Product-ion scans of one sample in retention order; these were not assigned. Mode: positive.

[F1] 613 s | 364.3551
mz,intensity
364.356,100
308.293,11
81.075,6
154.123,6
95.086,5
83.090,4
334.282,4

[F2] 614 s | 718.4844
mz,intensity
536.503,100
337.271,76
537.506,35
554.515,24
282.277,21
338.274,19
364.260,14
361.273,14
272.256,10
264.265,10
135.117,10
121.101,9
518.489,8
279.267,7
555.517,6
358.209,6
95.088,6
538.510,6
559.507,6
300.286,5
362.273,5
266.282,5
133.101,5
339.280,5
184.071,5
560.509,4
217.196,4

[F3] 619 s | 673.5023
mz,intensity
673.502,100
184.072,88
335.219,17
391.244,10
671.484,8

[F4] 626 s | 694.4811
mz,intensity
282.277,100
337.272,62
313.272,23
283.281,22
338.276,22
358.218,12
691.483,9
314.275,8
692.517,7
553.469,6
147.042,6
273.218,6
217.193,6
597.477,6
135.118,5
306.279,5
119.088,5
339.285,5
263.238,5
93.071,4
514.454,4
359.218,4
133.099,4

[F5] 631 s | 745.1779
mz,intensity
745.178,100
359.255,6
387.286,6
184.072,4
385.270,4
339.289,4
337.273,3
340.296,3
601.521,2
353.264,2
386.279,2
661.537,2
361.273,2
119.086,2
409.259,2
145.103,2
109.101,2
360.261,2
358.224,2
404.257,2
600.500,2
265.248,2
602.527,2
180.043,2
362.244,1
79.060,1
117.065,1
742.544,1

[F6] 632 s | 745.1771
mz,intensity
745.177,100
385.270,6
184.071,5
339.287,5
353.267,5
601.518,4
387.288,3
359.256,3
661.544,2
358.212,2
109.103,2
145.103,2
337.271,2
95.089,2
279.228,2
607.508,2
153.127,1
361.272,1
237.106,1
93.072,1
133.101,1
743.520,1
743.570,1
105.073,1
340.295,1
149.133,1
233.221,1
675.512,1

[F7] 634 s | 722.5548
mz,intensity
722.555,100
282.278,10
283.281,9
339.289,6
340.293,5
184.070,3
335.259,3
300.287,3
685.456,3
538.521,3
117.092,3
719.497,3
539.517,2
357.240,2
284.281,2
655.485,2
720.478,2
123.040,2
583.473,2
351.178,2
285.289,2
142.937,2
315.267,1
719.556,1
720.532,1

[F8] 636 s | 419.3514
mz,intensity
153.054,100
321.146,20
151.075,9
154.058,7
417.297,6
221.055,5
419.348,5
141.056,5
176.082,5

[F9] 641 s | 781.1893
mz,intensity
184.072,100
781.190,59
645.489,20
185.075,14
625.521,9
623.503,8
357.064,8
341.305,7
164.006,7
743.464,7
299.063,7
779.533,6
355.068,5
778.539,4
301.064,4
337.270,4

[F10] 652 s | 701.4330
mz,intensity
701.434,100
184.071,4
699.512,3
137.057,3
355.064,3
211.094,2
698.496,2
121.064,2
699.664,2
223.095,2
461.277,2
286.001,2
699.412,1

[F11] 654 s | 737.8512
mz,intensity
597.486,100
438.282,67
467.307,63
409.266,57
496.325,52
438.785,45
525.348,44
351.227,42
164.006,40
409.771,39
380.248,38
467.806,37
157.102,33
583.395,33
554.868,32
595.471,32
389.248,28
598.491,28
583.900,27
545.363,25
641.429,25
313.273,24
447.291,23
380.747,23
505.338,22
313.194,21
554.376,20
573.483,19

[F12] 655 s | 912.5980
mz,intensity
609.524,100
326.061,65
188.089,45
610.528,38
909.568,27
279.266,20
308.047,18
220.034,17
206.016,16
387.288,16
280.269,15
611.533,15
327.062,14
95.089,13
290.039,13
206.101,12
107.088,9
361.274,9
828.557,8
912.604,8
228.085,7
268.053,7
910.571,7
562.291,7
135.116,7
105.071,6
286.068,6
147.117,6

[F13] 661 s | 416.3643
mz,intensity
151.075,100
416.363,28
191.105,22
152.080,19
150.067,18
177.089,7

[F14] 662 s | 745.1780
mz,intensity
745.176,100
123.042,3
195.099,3
600.499,3
687.550,3
743.415,3
743.576,3
329.152,3
385.268,2
237.103,2
743.619,2
389.252,2
384.257,2
310.308,2
410.271,2
525.356,2
323.149,2
81.037,2
367.208,2
742.437,2
383.254,2
613.559,2
255.120,2
295.149,2
212.098,2
131.085,2

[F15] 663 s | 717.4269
mz,intensity
497.278,100
498.282,32
717.427,22
573.489,13
441.216,10
499.289,6
574.491,6
193.159,5

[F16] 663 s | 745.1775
mz,intensity
745.177,100
743.632,4
743.554,3
237.109,3
496.319,3
687.539,3
380.752,3
184.073,2
209.076,2
688.549,2
421.228,2
311.139,2
329.160,2
239.132,2
384.253,2

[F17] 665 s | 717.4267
mz,intensity
497.279,100
498.279,30
573.488,25
717.430,17
574.494,12
441.223,10
193.155,8
499.282,6
669.406,5
267.117,5
714.457,5

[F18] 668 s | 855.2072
mz,intensity
855.209,100
357.070,22
355.066,21
356.066,15
359.028,11
299.057,10
371.096,9
373.103,8
300.058,7
372.101,7
281.048,7
285.010,7
223.059,6
360.030,6
359.069,5
429.088,5
286.008,4
301.060,4
852.636,4
358.069,4
430.087,4
688.557,4
447.113,4
375.093,4
583.513,3
283.057,3
209.075,3
341.013,3

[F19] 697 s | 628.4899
mz,intensity
560.498,100
561.506,42
562.502,12
237.108,6
626.395,6
123.041,5
625.392,5

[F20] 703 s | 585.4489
mz,intensity
585.450,100
583.282,10
209.077,6
583.376,6
123.041,6
237.108,5
179.104,5
267.118,5
179.064,5
253.102,4
530.394,4
283.147,4
183.059,4
583.441,4
582.372,4
137.053,4
251.092,4
529.415,4
529.379,4
163.074,4
281.130,4
121.062,3
195.098,3
582.900,3

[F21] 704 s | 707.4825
mz,intensity
639.497,100
640.497,46
641.500,12
90.979,4

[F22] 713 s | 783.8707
mz,intensity
783.872,100
764.868,6
764.527,6
645.487,5
743.461,5
639.491,5
164.007,4
782.193,4
781.181,4
640.513,3
181.082,3
179.101,3
764.194,3
765.184,3
209.077,2
226.946,2
239.077,2

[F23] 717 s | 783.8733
mz,intensity
783.873,100
645.487,4
438.286,3
764.183,3
743.456,3
447.304,2
164.008,2
197.085,2
353.156,2
496.329,2
781.191,1
516.336,1
181.083,1

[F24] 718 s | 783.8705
mz,intensity
783.872,100
164.008,4
782.204,2
645.479,2
123.042,2
781.175,2
646.488,2
221.113,2
504.240,2
295.149,1
177.089,1
271.107,1
351.223,1
309.129,1
647.482,1
380.247,1
743.466,1
781.694,1

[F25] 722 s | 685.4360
mz,intensity
685.436,100

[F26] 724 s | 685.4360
mz,intensity
685.436,100

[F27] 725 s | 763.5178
mz,intensity
101.073,100
623.507,14
621.477,12
164.007,8
102.077,7
167.979,5
719.464,5
624.511,5

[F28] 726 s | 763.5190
mz,intensity
101.073,100
164.005,14
623.513,8
624.517,8
619.464,6
102.077,6
167.978,5
599.501,5
600.504,5
763.530,4
621.469,4

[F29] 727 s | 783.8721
mz,intensity
783.873,100
645.486,2
124.087,2
164.007,2
743.462,2
496.337,1
237.109,1
167.979,1
137.057,1
525.345,1
782.191,1
438.795,1
181.081,1
646.486,1
175.035,1
221.123,1
781.190,1
753.854,1
117.090,1
437.228,1
466.289,1
205.046,1
125.089,1
255.115,1
607.399,1
781.549,1
295.148,1
623.508,1

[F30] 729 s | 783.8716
mz,intensity
783.871,100
645.490,2
743.466,2
124.089,1
646.480,1
123.044,1
525.356,1
467.306,1
164.008,1
639.490,1
679.477,1
120.967,1
554.373,1
782.188,1
781.635,1
409.278,1
313.193,1
555.376,1
621.424,1
195.096,1
736.787,1
496.846,1

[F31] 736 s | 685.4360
mz,intensity
685.435,100
615.496,46
616.497,19
617.504,4
683.583,3
137.058,3
253.108,3
683.419,3
683.357,3
236.136,3
193.081,2
249.103,2
195.095,2
268.119,2
253.135,2
369.185,2

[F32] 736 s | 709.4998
mz,intensity
641.512,100
642.516,44
643.520,10

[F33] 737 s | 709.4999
mz,intensity
641.512,100
642.513,50
643.515,12

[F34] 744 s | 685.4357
mz,intensity
685.433,100
615.492,19
683.425,9
683.362,7
195.102,6
616.499,6
123.043,6
217.102,5
381.180,5
235.123,5
367.198,5
223.056,5
223.090,4
209.077,4
179.102,4
255.117,4
197.076,4

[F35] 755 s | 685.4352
mz,intensity
685.434,100
195.095,7
181.082,5
329.156,5
123.043,5
381.192,5
221.085,4
355.068,4
197.075,4
193.081,4
683.638,4
683.567,4
239.090,4
255.117,4
369.180,4
135.003,3
279.154,3
359.031,3
683.446,3
627.464,3
683.364,3
683.317,3
323.146,3

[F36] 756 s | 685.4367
mz,intensity
685.436,100
683.431,9
341.155,6
251.123,6
197.078,6
683.374,5
123.043,5
195.102,5
329.151,4
281.143,4
683.634,4
307.184,3
283.116,3
309.125,3
181.083,3
267.117,3
295.147,3
193.079,3

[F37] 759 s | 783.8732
mz,intensity
783.874,100
645.482,8
781.189,8
181.085,5
782.194,4
124.088,4
164.007,4
781.704,4
123.039,3
780.971,3
409.216,3

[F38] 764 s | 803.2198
mz,intensity
803.218,100
667.533,4
461.238,4
783.868,3
321.174,2
668.532,2

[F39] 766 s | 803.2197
mz,intensity
803.220,100
639.542,3
783.860,3
137.057,3
784.201,3
423.197,2
123.042,2
801.630,2

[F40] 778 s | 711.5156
mz,intensity
643.527,100
644.530,50
645.530,13

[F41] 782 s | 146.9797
mz,intensity
64.934,100
123.965,88
62.936,87
121.968,79
131.962,48
133.961,29
103.958,28
105.956,23
122.971,11
106.065,5

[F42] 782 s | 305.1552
mz,intensity
305.154,100
303.143,15
167.997,3
303.100,3
191.068,3
249.106,3
303.186,3

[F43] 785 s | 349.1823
mz,intensity
349.182,100
347.165,22
293.133,9
291.115,5
193.081,5
235.092,4
291.150,4
347.220,4
91.056,4
347.258,4
179.064,4

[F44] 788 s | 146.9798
mz,intensity
64.933,100
62.936,94
121.966,74
123.965,62
131.962,34
133.959,30
103.957,23
105.955,17

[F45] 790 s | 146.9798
mz,intensity
64.933,100
62.936,87
121.967,69
123.965,65
133.960,35
131.962,30
103.958,22
105.956,21

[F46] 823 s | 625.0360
mz,intensity
622.029,100
623.031,18
540.005,11
477.988,4

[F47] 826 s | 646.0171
mz,intensity
644.011,100
622.036,10
602.046,4

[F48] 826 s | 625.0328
mz,intensity
622.029,100
623.032,18
540.006,12
477.988,4

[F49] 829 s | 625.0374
mz,intensity
622.029,100
623.031,17
540.006,11
477.988,4

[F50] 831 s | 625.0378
mz,intensity
622.029,100
623.031,18
540.005,11

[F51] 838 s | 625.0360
mz,intensity
622.029,100
623.032,18
540.005,11
477.988,4

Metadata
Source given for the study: food metagenome
Acquired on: maXis
Preparation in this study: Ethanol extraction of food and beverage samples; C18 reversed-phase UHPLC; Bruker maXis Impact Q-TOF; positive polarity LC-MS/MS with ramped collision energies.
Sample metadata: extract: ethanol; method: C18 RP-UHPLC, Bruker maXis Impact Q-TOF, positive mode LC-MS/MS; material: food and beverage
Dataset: Global Foodomics dataset 3500
